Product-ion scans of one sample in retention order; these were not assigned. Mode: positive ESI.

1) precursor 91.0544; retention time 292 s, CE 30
91.0545, 100; 65.0389, 13

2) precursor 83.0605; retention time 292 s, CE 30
83.0606, 100; 56.0499, 2

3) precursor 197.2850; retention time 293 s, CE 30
81.0702, 100

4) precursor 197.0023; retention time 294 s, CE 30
197.1736, 100; 197.1323, 4; 197.2161, 1

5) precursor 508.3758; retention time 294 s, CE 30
59.0607, 100

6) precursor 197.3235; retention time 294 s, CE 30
84.0444, 100; 81.0698, 89

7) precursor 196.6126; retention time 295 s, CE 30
84.0446, 100; 95.0858, 77; 81.0702, 71

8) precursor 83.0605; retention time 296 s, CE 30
83.0606, 100; 56.0499, 2

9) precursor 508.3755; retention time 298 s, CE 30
59.0607, 100

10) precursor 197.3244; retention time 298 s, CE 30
95.0856, 100; 81.0699, 90

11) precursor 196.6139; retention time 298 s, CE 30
84.0445, 100; 95.0857, 99; 81.0701, 96; 178.1591, 67

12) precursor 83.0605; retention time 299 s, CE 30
83.0606, 100; 56.0499, 2

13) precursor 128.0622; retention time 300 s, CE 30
128.0625, 100; 81.9546, 3; 99.9273, 3

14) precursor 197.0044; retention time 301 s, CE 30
95.0854, 100

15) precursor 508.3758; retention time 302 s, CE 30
59.0607, 100

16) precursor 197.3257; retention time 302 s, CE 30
84.0446, 100; 95.0857, 83

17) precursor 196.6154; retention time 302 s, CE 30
95.0858, 100; 84.0446, 86; 81.0701, 75

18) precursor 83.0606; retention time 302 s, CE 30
83.0605, 100; 56.0499, 2

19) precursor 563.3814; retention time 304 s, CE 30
114.0665, 100

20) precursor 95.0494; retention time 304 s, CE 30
95.0496, 100; 67.0543, 19

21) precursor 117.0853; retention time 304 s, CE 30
117.0853, 100; 89.0903, 9; 107.1011, 2; 75.0635, 2

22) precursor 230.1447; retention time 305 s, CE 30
117.0853, 100; 114.0665, 98; 230.1407, 7

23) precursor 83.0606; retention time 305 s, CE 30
83.0606, 100; 56.0499, 2

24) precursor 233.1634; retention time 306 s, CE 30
117.0853, 100

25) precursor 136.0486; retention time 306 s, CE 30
136.1125, 100; 136.0216, 59; 136.0481, 37; 136.0757, 10

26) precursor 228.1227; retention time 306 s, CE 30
114.0666, 100; 115.0705, 72

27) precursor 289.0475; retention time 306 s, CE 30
193.9991, 100; 289.0476, 86; 175.9903, 5

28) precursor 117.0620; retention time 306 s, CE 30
89.0903, 100; 107.1010, 14; 75.0635, 14; 117.0653, 11

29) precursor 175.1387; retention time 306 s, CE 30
59.0608, 100

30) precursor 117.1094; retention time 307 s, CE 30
89.0903, 100; 107.1010, 15; 75.0633, 13

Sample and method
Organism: Homo sapiens
Acquired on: Thermo Q Exactive Plus Orbitrap
This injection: time: time point 18; material: jejunum lumen supernatant; method: HILIC, positive mode; factor: Time point 18
Project: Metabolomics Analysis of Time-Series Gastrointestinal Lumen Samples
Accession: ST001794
